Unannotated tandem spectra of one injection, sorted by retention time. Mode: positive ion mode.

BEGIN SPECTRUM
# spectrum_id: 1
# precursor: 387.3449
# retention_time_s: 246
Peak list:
59.0636 -- 1497
85.0654 -- 2678
149.1421 -- 564
173.1281 -- 1129
215.1345 -- 516
267.2728 -- 1115
285.2801 -- 948
301.1317 -- 535
301.1465 -- 573
313.2776 -- 1440
325.0049 -- 635
327.0821 -- 4058
327.1161 -- 955
328.0826 -- 498
338.3019 -- 566
369.3384 -- 10000
370.3317 -- 1292
387.3424 -- 8184
END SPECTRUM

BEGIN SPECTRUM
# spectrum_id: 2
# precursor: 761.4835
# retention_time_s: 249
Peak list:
179.1047 -- 341
184.0727 -- 243
219.1738 -- 6763
632.3302 -- 164
688.3910 -- 318
744.4592 -- 986
761.4821 -- 10000
END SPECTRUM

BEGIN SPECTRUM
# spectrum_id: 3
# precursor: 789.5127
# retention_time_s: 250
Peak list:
59.0622 -- 51
184.0725 -- 407
185.0762 -- 91
219.1711 -- 69
397.2798 -- 57
603.5283 -- 168
604.5358 -- 1234
642.3507 -- 76
789.5146 -- 10000
END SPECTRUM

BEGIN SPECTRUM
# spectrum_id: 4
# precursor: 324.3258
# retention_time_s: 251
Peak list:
86.0963 -- 166
149.0226 -- 4058
205.0845 -- 1697
223.1099 -- 103
279.0936 -- 215
279.1584 -- 3540
307.2578 -- 126
324.3241 -- 10000
END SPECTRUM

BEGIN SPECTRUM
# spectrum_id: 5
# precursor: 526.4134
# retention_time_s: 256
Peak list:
133.0629 -- 553
133.0687 -- 401
177.0899 -- 6445
327.1807 -- 1748
341.3041 -- 574
413.2701 -- 584
421.2702 -- 166
468.4330 -- 219
477.3923 -- 399
482.2244 -- 178
491.4172 -- 195
491.4554 -- 285
508.2828 -- 198
509.3643 -- 595
509.3972 -- 183
509.4210 -- 305
509.4724 -- 275
526.4115 -- 10000
END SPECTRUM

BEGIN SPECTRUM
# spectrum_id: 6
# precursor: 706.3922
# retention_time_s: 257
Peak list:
88.1137 -- 1658
184.0735 -- 917
219.1712 -- 74
266.2502 -- 58
302.1496 -- 133
315.2089 -- 110
413.2570 -- 252
427.2785 -- 73
591.5147 -- 244
591.5413 -- 165
602.4336 -- 87
646.1754 -- 135
646.3325 -- 90
689.4901 -- 77
706.4012 -- 10000
END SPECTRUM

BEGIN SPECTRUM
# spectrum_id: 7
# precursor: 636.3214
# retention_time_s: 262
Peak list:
563.2295 -- 222
576.3331 -- 238
589.2799 -- 872
619.2924 -- 10000
636.3246 -- 1855
END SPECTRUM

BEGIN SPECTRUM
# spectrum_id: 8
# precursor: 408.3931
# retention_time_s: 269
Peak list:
71.0868 -- 445
113.1318 -- 361
149.0232 -- 10000
167.0338 -- 1278
261.1488 -- 353
279.1620 -- 1104
391.2828 -- 6660
408.3929 -- 854
END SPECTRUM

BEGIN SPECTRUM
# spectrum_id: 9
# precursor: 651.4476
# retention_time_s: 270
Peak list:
130.0255 -- 431
198.0866 -- 2079
219.1748 -- 1716
220.0788 -- 143
261.1116 -- 1724
301.1408 -- 222
302.1503 -- 312
372.3308 -- 260
373.3169 -- 149
413.2614 -- 130
416.2551 -- 3594
536.5215 -- 267
589.1067 -- 140
591.1570 -- 140
591.2985 -- 187
634.3633 -- 242
634.4269 -- 759
651.4457 -- 10000
END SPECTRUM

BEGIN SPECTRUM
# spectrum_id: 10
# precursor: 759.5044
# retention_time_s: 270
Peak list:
177.1282 -- 1102
184.0713 -- 3855
185.0788 -- 573
219.1741 -- 9098
266.9757 -- 2326
342.0151 -- 467
369.2108 -- 944
369.2960 -- 539
605.5316 -- 449
605.5545 -- 2003
635.7646 -- 425
718.1781 -- 677
729.7134 -- 455
741.5421 -- 458
742.4770 -- 1491
742.5236 -- 459
746.2828 -- 345
759.4934 -- 10000
END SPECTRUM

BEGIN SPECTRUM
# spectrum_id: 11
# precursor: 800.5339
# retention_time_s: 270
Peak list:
149.0229 -- 634
150.0229 -- 349
167.0284 -- 251
184.0676 -- 224
279.1588 -- 457
391.2904 -- 1547
392.2859 -- 3052
393.2910 -- 1675
410.3178 -- 462
526.2906 -- 236
620.5748 -- 441
620.6033 -- 355
685.6013 -- 418
740.2858 -- 419
744.4621 -- 467
782.5799 -- 1173
782.6574 -- 630
800.5403 -- 10000
END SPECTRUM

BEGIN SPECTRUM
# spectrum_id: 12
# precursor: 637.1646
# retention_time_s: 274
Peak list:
164.9541 -- 257
328.9838 -- 213
417.0884 -- 186
479.0765 -- 591
581.1023 -- 7754
581.2457 -- 184
620.2901 -- 616
637.1646 -- 10000
END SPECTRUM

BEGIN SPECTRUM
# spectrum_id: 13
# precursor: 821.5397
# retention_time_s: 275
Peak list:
219.1739 -- 1739
350.1703 -- 4311
431.3668 -- 328
512.2770 -- 370
568.3380 -- 3815
786.5040 -- 10000
804.4935 -- 650
804.5223 -- 839
END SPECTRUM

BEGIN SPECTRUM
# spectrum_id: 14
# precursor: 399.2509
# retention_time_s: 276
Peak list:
57.0761 -- 674
59.0666 -- 1097
81.0677 -- 723
85.0691 -- 494
95.0843 -- 696
129.0619 -- 405
199.0658 -- 755
199.0766 -- 1510
255.1900 -- 855
256.9652 -- 2001
294.9817 -- 613
317.1178 -- 1906
338.9669 -- 985
338.9830 -- 2628
364.3360 -- 1022
381.3199 -- 10000
382.3363 -- 1046
382.3780 -- 2092
END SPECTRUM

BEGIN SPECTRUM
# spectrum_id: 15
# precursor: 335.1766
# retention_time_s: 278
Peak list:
57.0713 -- 364
149.0217 -- 591
159.0782 -- 365
193.0409 -- 334
213.1603 -- 623
215.1426 -- 422
223.0543 -- 771
225.0695 -- 440
231.1767 -- 203
243.1747 -- 1696
255.1796 -- 298
256.9597 -- 342
265.1412 -- 174
271.2031 -- 2023
277.1342 -- 710
279.1157 -- 1448
283.1525 -- 487
335.1762 -- 10000
END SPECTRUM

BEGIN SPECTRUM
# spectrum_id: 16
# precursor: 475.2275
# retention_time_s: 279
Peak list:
147.0201 -- 662
148.0242 -- 285
149.0254 -- 219
210.9926 -- 208
230.0092 -- 216
231.0127 -- 214
306.0393 -- 257
307.0393 -- 311
335.1768 -- 297
362.0981 -- 468
363.1041 -- 634
417.1592 -- 1080
418.1621 -- 3052
419.1639 -- 10000
475.2270 -- 8081
END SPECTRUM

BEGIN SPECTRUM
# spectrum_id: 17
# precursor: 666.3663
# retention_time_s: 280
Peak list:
335.1760 -- 254
433.1509 -- 237
453.1232 -- 268
509.1840 -- 1259
565.2468 -- 1026
621.3081 -- 10000
666.3648 -- 9194
END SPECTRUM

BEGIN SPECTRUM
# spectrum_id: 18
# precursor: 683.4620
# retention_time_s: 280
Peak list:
510.1891 -- 707
511.1881 -- 1212
566.2488 -- 523
567.2516 -- 1356
621.3069 -- 358
622.3125 -- 1968
623.3151 -- 10000
683.4587 -- 2003
END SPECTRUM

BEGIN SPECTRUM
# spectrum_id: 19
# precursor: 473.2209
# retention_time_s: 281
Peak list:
147.0198 -- 981
147.1170 -- 330
165.0305 -- 339
210.9906 -- 286
229.0012 -- 372
305.0327 -- 476
361.0949 -- 1021
361.1911 -- 512
417.1591 -- 10000
417.2511 -- 227
473.2216 -- 5649
END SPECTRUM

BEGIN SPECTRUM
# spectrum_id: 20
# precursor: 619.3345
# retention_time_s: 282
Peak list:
149.0210 -- 1905
413.2528 -- 9517
456.3372 -- 10000
END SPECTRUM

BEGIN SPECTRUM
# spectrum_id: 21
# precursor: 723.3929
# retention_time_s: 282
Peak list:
102.1282 -- 3679
103.0867 -- 430
103.1310 -- 744
509.1818 -- 278
510.1879 -- 519
565.2413 -- 210
566.2496 -- 488
621.3090 -- 2381
622.3116 -- 10000
END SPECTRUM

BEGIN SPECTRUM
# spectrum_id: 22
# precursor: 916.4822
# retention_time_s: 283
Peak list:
509.1848 -- 579
565.2471 -- 1006
621.3101 -- 10000
638.3342 -- 4612
916.4914 -- 883
END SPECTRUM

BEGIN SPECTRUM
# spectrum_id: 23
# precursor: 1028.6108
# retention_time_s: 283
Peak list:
391.2860 -- 282
509.1859 -- 409
565.2416 -- 764
621.3083 -- 10000
638.3340 -- 4370
1028.6125 -- 2205
END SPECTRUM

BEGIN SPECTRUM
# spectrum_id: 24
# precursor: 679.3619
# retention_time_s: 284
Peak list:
59.0634 -- 2595
335.1755 -- 53
453.1204 -- 61
509.1830 -- 275
565.2449 -- 228
621.3085 -- 1313
677.1980 -- 379
679.3605 -- 10000
END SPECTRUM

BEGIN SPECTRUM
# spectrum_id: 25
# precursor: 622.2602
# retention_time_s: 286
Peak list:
215.1431 -- 768
223.0521 -- 2181
224.0554 -- 1238
271.2059 -- 1450
272.2097 -- 1743
279.1149 -- 2249
280.1183 -- 1789
335.1775 -- 2073
336.1810 -- 2503
397.0608 -- 737
433.1541 -- 919
434.1581 -- 1100
453.1228 -- 2675
454.1267 -- 3647
509.1851 -- 5942
510.1885 -- 10000
565.2474 -- 2399
566.2504 -- 8869
END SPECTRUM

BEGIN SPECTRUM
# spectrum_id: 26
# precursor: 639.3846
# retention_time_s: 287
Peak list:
223.0515 -- 481
224.0549 -- 308
271.2058 -- 488
272.2091 -- 559
279.1145 -- 609
280.1180 -- 515
335.1774 -- 784
336.1807 -- 905
453.1223 -- 716
454.1258 -- 887
509.1836 -- 1582
510.1869 -- 2120
565.2470 -- 1083
566.2491 -- 3037
621.3096 -- 1140
622.3116 -- 10000
623.7527 -- 279
623.9475 -- 437
END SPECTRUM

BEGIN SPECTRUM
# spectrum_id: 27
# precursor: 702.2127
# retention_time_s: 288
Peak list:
207.0311 -- 181
223.0631 -- 770
266.9999 -- 531
281.0517 -- 817
297.0830 -- 549
315.0928 -- 193
341.0178 -- 1221
355.0689 -- 3140
371.1014 -- 3164
429.0885 -- 2339
445.1196 -- 2465
463.1280 -- 197
519.1471 -- 174
643.2901 -- 2812
644.2950 -- 5034
667.1788 -- 986
685.2247 -- 155
702.2104 -- 10000
END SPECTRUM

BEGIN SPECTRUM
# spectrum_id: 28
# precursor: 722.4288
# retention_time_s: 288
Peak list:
102.1286 -- 3264
509.1817 -- 668
565.2455 -- 518
621.3094 -- 9907
722.4223 -- 10000
END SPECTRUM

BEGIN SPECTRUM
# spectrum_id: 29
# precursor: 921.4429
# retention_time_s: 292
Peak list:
301.1409 -- 2020
643.2912 -- 10000
921.4425 -- 9409
END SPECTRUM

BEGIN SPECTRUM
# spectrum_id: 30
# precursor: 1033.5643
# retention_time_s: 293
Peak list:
413.2646 -- 3765
643.2896 -- 5239
1033.5670 -- 10000
END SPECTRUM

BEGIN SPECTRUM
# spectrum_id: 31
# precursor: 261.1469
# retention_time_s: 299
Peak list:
98.9753 -- 10000
99.9785 -- 4240
140.0003 -- 2966
140.9990 -- 458
141.0074 -- 916
158.9897 -- 1459
159.0253 -- 1459
159.0365 -- 973
159.9995 -- 3170
160.0343 -- 2439
END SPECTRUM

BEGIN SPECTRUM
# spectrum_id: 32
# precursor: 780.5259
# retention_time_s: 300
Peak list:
184.0793 -- 221
236.2376 -- 194
264.2656 -- 753
502.4936 -- 496
520.5139 -- 912
538.5193 -- 354
605.5538 -- 583
607.5394 -- 311
639.5063 -- 200
682.5150 -- 289
682.5674 -- 5308
700.5491 -- 836
700.5733 -- 209
700.5961 -- 181
700.6129 -- 251
720.2766 -- 1632
762.5024 -- 320
780.5349 -- 10000
END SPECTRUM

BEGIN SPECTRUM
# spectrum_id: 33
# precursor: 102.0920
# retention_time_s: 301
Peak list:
58.0674 -- 221
60.0473 -- 10000
60.0828 -- 3518
84.0830 -- 270
102.0920 -- 7373
END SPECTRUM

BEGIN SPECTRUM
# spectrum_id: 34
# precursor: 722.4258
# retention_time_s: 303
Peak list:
88.1146 -- 144
102.1274 -- 1129
184.0737 -- 104
413.2692 -- 58
596.4630 -- 69
605.5735 -- 70
606.5621 -- 52
607.5638 -- 131
607.5793 -- 122
621.3129 -- 806
705.4805 -- 188
722.4268 -- 10000
END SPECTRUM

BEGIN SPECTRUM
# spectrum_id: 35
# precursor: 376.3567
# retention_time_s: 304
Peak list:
81.0710 -- 138
83.0482 -- 93
88.1103 -- 337
97.0825 -- 50
97.0964 -- 151
109.0985 -- 214
153.0554 -- 63
256.9615 -- 410
256.9777 -- 246
267.2689 -- 502
274.9657 -- 170
285.2836 -- 173
292.1857 -- 350
341.2661 -- 743
341.2829 -- 378
341.3042 -- 2291
359.3163 -- 2170
376.3539 -- 10000
END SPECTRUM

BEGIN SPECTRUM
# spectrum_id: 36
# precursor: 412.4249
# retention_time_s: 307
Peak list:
59.0621 -- 1119
85.1019 -- 209
88.1143 -- 319
100.1120 -- 227
297.2813 -- 488
324.3161 -- 393
354.3601 -- 426
371.1045 -- 109
377.3137 -- 715
377.3364 -- 220
377.3515 -- 550
377.3891 -- 330
395.3440 -- 338
395.3885 -- 5449
395.4258 -- 225
412.4271 -- 10000
END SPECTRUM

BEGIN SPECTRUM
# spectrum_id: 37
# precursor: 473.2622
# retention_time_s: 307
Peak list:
59.0627 -- 1967
88.1154 -- 341
147.0173 -- 770
301.1408 -- 1102
361.0938 -- 1034
387.1405 -- 357
413.2669 -- 10000
414.2720 -- 1293
415.2797 -- 370
417.1581 -- 4711
417.2051 -- 834
END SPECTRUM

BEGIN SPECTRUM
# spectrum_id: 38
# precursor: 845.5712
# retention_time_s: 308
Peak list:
184.0726 -- 195
219.1711 -- 75
413.2672 -- 1531
413.2954 -- 90
455.3093 -- 1128
455.3476 -- 82
509.2617 -- 51
659.6002 -- 114
660.5971 -- 510
748.5600 -- 246
765.5524 -- 103
828.5109 -- 117
828.5349 -- 98
845.5789 -- 10000
END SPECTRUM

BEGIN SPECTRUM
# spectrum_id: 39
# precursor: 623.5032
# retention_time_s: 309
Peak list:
119.0857 -- 125
239.2380 -- 100
437.1379 -- 104
438.1249 -- 69
455.1284 -- 101
493.1817 -- 113
493.2005 -- 140
494.1924 -- 180
510.1931 -- 93
511.1926 -- 263
550.2492 -- 142
550.2693 -- 89
566.2660 -- 79
567.2650 -- 104
606.3203 -- 1265
606.4202 -- 431
621.5112 -- 141
623.5004 -- 10000
END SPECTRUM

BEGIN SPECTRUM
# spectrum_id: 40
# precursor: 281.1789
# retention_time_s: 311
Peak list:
121.0278 -- 324
122.0301 -- 370
123.0357 -- 307
149.0216 -- 6890
150.0260 -- 8975
151.0276 -- 10000
205.0831 -- 397
206.0879 -- 691
207.0903 -- 2004
END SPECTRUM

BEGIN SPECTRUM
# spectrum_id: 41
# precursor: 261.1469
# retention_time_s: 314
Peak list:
81.0343 -- 298
98.9760 -- 10000
99.9760 -- 2148
140.0025 -- 4104
140.9972 -- 785
141.0081 -- 1177
158.9940 -- 3333
159.0314 -- 833
159.9999 -- 1881
160.0372 -- 1672
174.1066 -- 1744
200.0610 -- 1402
201.0594 -- 2343
202.1054 -- 939
226.1147 -- 1987
243.1183 -- 515
END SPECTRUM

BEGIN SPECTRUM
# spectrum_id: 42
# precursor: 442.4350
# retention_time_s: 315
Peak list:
59.0627 -- 5755
88.1104 -- 295
101.0589 -- 252
102.1254 -- 1142
119.0301 -- 548
384.3069 -- 738
407.4143 -- 1014
425.3233 -- 777
425.3545 -- 777
425.3901 -- 1683
425.4127 -- 777
442.4331 -- 10000
END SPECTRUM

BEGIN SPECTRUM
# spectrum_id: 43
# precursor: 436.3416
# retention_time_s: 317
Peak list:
57.0727 -- 149
71.0878 -- 227
113.1328 -- 239
149.0225 -- 4858
167.0356 -- 963
261.1465 -- 296
279.1621 -- 875
377.1131 -- 164
390.0510 -- 179
391.2841 -- 7012
419.1712 -- 148
419.3506 -- 145
436.3381 -- 10000
END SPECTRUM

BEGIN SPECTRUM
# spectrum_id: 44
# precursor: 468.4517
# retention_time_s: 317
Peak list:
59.0619 -- 8462
89.0610 -- 357
133.0868 -- 654
133.0941 -- 655
159.1371 -- 239
259.2428 -- 1218
279.1488 -- 316
283.1738 -- 10000
283.1901 -- 2341
323.3015 -- 680
380.3848 -- 1107
450.4287 -- 1004
451.3598 -- 9644
451.4124 -- 2813
451.4368 -- 1808
END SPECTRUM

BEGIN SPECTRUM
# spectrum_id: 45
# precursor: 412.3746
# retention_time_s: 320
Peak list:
59.0641 -- 950
123.1206 -- 275
134.1196 -- 573
156.1369 -- 2506
227.2088 -- 1305
230.2408 -- 563
233.2285 -- 378
297.2802 -- 2529
324.3196 -- 2005
338.3316 -- 2049
394.3092 -- 737
395.2949 -- 984
395.3853 -- 10000
END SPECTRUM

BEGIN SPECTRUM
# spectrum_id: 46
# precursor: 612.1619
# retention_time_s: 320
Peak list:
207.0342 -- 698
223.0630 -- 1960
223.0876 -- 255
265.0264 -- 222
267.0015 -- 446
280.1578 -- 400
281.0526 -- 6377
283.0378 -- 230
297.0815 -- 4355
299.0597 -- 439
299.0670 -- 228
299.0763 -- 401
355.0696 -- 7788
371.0943 -- 1151
373.0772 -- 1088
373.0897 -- 707
595.1350 -- 1749
612.1667 -- 10000
END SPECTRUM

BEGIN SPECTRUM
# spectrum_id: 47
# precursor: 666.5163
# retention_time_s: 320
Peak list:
184.0717 -- 410
590.4506 -- 387
608.4630 -- 10000
621.3370 -- 4622
649.3374 -- 232
666.5146 -- 2072
END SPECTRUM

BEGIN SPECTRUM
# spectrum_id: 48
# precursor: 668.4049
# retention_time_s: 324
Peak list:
159.0804 -- 761
163.1094 -- 234
175.0166 -- 227
215.1411 -- 568
231.0767 -- 396
253.1214 -- 505
287.1404 -- 381
309.1837 -- 316
539.2581 -- 1263
595.3151 -- 5483
609.4612 -- 506
610.4772 -- 2207
622.3460 -- 259
623.3111 -- 490
623.3536 -- 2334
627.3500 -- 298
651.3766 -- 10000
668.4102 -- 4429
END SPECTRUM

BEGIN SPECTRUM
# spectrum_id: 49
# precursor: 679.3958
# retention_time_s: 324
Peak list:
59.0625 -- 797
184.0724 -- 5496
185.0760 -- 1016
621.3460 -- 820
679.3882 -- 10000
END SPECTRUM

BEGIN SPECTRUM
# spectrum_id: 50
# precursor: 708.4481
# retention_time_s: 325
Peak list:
88.1129 -- 1018
525.5009 -- 120
621.3481 -- 745
648.4787 -- 106
649.4919 -- 99
649.5140 -- 91
691.3430 -- 83
708.4441 -- 10000
END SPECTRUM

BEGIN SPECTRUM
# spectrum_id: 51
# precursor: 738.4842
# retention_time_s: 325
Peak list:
86.0722 -- 102
86.0975 -- 84
88.1138 -- 331
184.0724 -- 290
185.0784 -- 91
186.0752 -- 106
549.4821 -- 73
597.5038 -- 76
623.5000 -- 573
656.4849 -- 72
679.4641 -- 122
679.5082 -- 314
680.5094 -- 1824
680.5366 -- 464
685.2672 -- 195
721.4912 -- 67
723.5626 -- 67
738.4937 -- 10000
END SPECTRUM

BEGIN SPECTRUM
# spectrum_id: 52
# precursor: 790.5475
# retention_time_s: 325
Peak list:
137.0707 -- 214
184.0728 -- 413
339.2887 -- 421
601.5140 -- 594
604.5431 -- 287
605.5459 -- 8857
647.5041 -- 1477
723.5209 -- 188
732.5884 -- 278
773.5146 -- 596
790.5450 -- 10000
END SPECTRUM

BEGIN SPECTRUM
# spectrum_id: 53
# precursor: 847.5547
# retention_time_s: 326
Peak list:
219.1732 -- 446
394.1888 -- 128
552.3439 -- 734
606.2754 -- 161
661.5997 -- 126
661.6251 -- 123
662.6160 -- 1384
686.3800 -- 177
718.3964 -- 335
723.5190 -- 167
767.5847 -- 322
770.5125 -- 1144
774.4655 -- 198
787.4496 -- 285
789.5957 -- 158
789.6276 -- 236
830.5360 -- 1000
847.5580 -- 10000
END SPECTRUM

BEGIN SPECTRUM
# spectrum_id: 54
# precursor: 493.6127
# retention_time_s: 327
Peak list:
101.1086 -- 1435
102.1290 -- 10000
103.0862 -- 2116
103.1306 -- 4279
167.0359 -- 820
195.1209 -- 664
215.0859 -- 1860
265.2736 -- 775
289.1649 -- 809
371.2966 -- 1222
374.7477 -- 1228
430.3828 -- 1645
445.3768 -- 1339
448.3372 -- 1007
448.3634 -- 2015
461.4030 -- 1532
461.4459 -- 681
475.4308 -- 1037
END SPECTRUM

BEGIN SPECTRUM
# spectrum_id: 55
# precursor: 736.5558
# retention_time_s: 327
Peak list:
184.0722 -- 1555
551.4911 -- 242
595.4685 -- 2935
678.5065 -- 10000
719.5338 -- 430
END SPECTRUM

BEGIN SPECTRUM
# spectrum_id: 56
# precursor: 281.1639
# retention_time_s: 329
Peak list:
121.0282 -- 463
122.0316 -- 262
123.0339 -- 339
149.0230 -- 5830
150.0259 -- 7642
151.0281 -- 10000
205.0837 -- 296
206.0897 -- 851
207.0922 -- 1798
281.1652 -- 2383
END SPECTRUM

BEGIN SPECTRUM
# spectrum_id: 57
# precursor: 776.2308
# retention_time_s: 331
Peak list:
207.0328 -- 137
223.0627 -- 414
266.9997 -- 350
281.0520 -- 1023
297.0817 -- 371
341.0176 -- 1003
355.0687 -- 2676
371.0999 -- 2961
389.1058 -- 191
415.0410 -- 210
429.0877 -- 1539
445.1205 -- 1696
503.1047 -- 1067
519.1357 -- 235
519.1564 -- 166
717.4498 -- 101
741.1984 -- 1498
776.2322 -- 10000
END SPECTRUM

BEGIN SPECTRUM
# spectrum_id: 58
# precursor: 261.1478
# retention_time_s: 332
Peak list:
98.9757 -- 10000
99.9831 -- 1407
140.0044 -- 1873
141.0102 -- 2923
158.9914 -- 6559
159.0312 -- 3548
159.9971 -- 3338
160.0325 -- 3114
200.0604 -- 1493
201.0618 -- 499
226.1820 -- 1058
261.1511 -- 5968
END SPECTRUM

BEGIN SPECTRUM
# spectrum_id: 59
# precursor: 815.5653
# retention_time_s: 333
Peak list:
184.0736 -- 1343
185.0787 -- 141
219.1749 -- 2261
233.1945 -- 696
599.4995 -- 208
609.2805 -- 209
626.5217 -- 406
635.5757 -- 601
653.6088 -- 253
735.6219 -- 230
742.4681 -- 128
756.5317 -- 168
797.6335 -- 682
798.5325 -- 356
798.5582 -- 133
806.4935 -- 476
806.5504 -- 161
815.5620 -- 10000
END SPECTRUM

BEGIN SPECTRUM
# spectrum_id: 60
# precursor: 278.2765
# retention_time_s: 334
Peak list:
98.9762 -- 518
121.0276 -- 372
149.0232 -- 10000
158.0130 -- 1361
205.0847 -- 1292
218.0698 -- 206
236.1755 -- 445
END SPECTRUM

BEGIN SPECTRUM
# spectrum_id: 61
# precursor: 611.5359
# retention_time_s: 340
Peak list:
59.0641 -- 120
97.1038 -- 80
307.3009 -- 116
327.0813 -- 124
383.1426 -- 323
439.2019 -- 1114
495.2639 -- 1161
551.3253 -- 2983
552.3101 -- 65
611.5366 -- 10000
END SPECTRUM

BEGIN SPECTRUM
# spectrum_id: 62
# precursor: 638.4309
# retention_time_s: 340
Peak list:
88.1124 -- 1521
223.0508 -- 272
271.2072 -- 293
279.1114 -- 280
335.1748 -- 396
432.1738 -- 202
453.1206 -- 533
509.1843 -- 1819
565.2474 -- 1538
621.3098 -- 10000
638.4324 -- 7417
END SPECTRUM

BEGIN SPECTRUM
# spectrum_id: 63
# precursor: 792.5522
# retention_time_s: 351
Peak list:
184.0732 -- 950
339.2900 -- 73
370.3516 -- 69
603.5357 -- 341
604.5411 -- 204
605.5433 -- 1028
606.5455 -- 686
607.5482 -- 1929
649.5154 -- 1373
651.5327 -- 139
734.5681 -- 231
774.5447 -- 52
775.5276 -- 260
792.5551 -- 10000
END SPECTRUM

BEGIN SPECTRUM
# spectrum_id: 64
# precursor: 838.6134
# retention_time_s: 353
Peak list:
651.5330 -- 508
652.5360 -- 844
653.5445 -- 10000
697.5087 -- 657
780.5505 -- 1962
END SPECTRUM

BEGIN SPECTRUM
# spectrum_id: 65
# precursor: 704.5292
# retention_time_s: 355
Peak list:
86.0968 -- 268
124.9994 -- 613
184.0723 -- 10000
185.0748 -- 4639
686.5655 -- 1728
702.3246 -- 974
END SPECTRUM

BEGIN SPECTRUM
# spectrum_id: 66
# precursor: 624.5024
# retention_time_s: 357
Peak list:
76.0232 -- 221
122.0275 -- 566
265.2491 -- 262
277.2122 -- 106
295.2268 -- 168
314.2724 -- 182
327.2498 -- 177
340.2659 -- 639
342.2472 -- 1260
360.2546 -- 806
368.2619 -- 1592
386.2742 -- 1750
557.4786 -- 104
589.5521 -- 118
607.4487 -- 301
607.5054 -- 253
607.5472 -- 180
624.4999 -- 10000
END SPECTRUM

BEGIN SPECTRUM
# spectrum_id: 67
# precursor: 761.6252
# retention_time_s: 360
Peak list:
184.0728 -- 3435
185.0754 -- 220
576.5033 -- 509
620.5312 -- 450
703.5734 -- 10000
END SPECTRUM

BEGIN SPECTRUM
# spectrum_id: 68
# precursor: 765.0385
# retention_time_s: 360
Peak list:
184.0731 -- 1009
337.2727 -- 667
457.2004 -- 371
520.5063 -- 230
577.5173 -- 252
578.5219 -- 481
579.5253 -- 2008
580.5268 -- 515
603.5338 -- 6251
604.5367 -- 464
623.5023 -- 7144
624.5046 -- 4813
703.5728 -- 319
706.5411 -- 1064
707.5389 -- 548
721.5153 -- 694
739.4594 -- 491
765.0303 -- 10000
END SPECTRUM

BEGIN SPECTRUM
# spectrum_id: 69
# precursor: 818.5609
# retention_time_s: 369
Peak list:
184.0723 -- 1114
264.2696 -- 266
311.2569 -- 78
558.5571 -- 275
576.5818 -- 121
629.5358 -- 71
633.5657 -- 293
633.5896 -- 143
638.6202 -- 119
677.5810 -- 82
738.6237 -- 2400
760.5573 -- 299
760.5859 -- 1035
763.6119 -- 70
800.5821 -- 169
812.8528 -- 72
816.0269 -- 72
818.5663 -- 10000
END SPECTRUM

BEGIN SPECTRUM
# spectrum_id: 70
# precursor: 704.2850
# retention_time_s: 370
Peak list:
125.0006 -- 212
184.0732 -- 10000
185.0768 -- 1375
282.2777 -- 427
578.5189 -- 215
686.5716 -- 519
END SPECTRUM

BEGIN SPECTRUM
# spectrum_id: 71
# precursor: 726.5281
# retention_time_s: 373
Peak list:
262.2524 -- 2049
264.2674 -- 614
282.2809 -- 257
339.2906 -- 355
388.2634 -- 393
528.5133 -- 1020
543.4946 -- 271
546.5233 -- 3631
564.5292 -- 744
585.4886 -- 298
667.4824 -- 519
708.5732 -- 10000
END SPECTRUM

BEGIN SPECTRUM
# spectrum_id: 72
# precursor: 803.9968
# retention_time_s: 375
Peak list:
184.0728 -- 4294
577.4913 -- 604
604.5377 -- 3343
605.5932 -- 1558
617.5244 -- 532
617.5589 -- 1203
618.5531 -- 10000
623.6161 -- 1267
641.6346 -- 1804
662.5146 -- 599
688.6216 -- 1710
689.6260 -- 611
689.6760 -- 587
745.4708 -- 1144
754.5400 -- 767
782.5577 -- 729
783.5778 -- 1602
803.9869 -- 607
END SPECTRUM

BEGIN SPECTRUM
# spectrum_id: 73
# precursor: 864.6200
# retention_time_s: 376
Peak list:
184.0732 -- 944
679.5651 -- 1996
806.5677 -- 10000
END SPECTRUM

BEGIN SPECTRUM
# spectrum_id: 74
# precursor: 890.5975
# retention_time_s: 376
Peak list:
184.0727 -- 190
264.2671 -- 331
612.5998 -- 337
613.5516 -- 1079
628.6030 -- 414
629.6062 -- 297
630.6055 -- 1042
705.5780 -- 7969
790.6507 -- 1449
791.6580 -- 274
792.6600 -- 4514
807.5731 -- 887
808.6644 -- 393
810.6697 -- 1395
830.5175 -- 250
832.5846 -- 1241
873.5799 -- 440
890.5945 -- 10000
END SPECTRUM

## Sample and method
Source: Mus musculus
Study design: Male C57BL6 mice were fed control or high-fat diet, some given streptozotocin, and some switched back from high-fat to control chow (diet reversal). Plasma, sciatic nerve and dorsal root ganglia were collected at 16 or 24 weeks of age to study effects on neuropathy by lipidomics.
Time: 24 weeks of age
Treatment: high-fat diet, diet reversed to control
Strain: C57BL/6
Material: sciatic nerve
Study: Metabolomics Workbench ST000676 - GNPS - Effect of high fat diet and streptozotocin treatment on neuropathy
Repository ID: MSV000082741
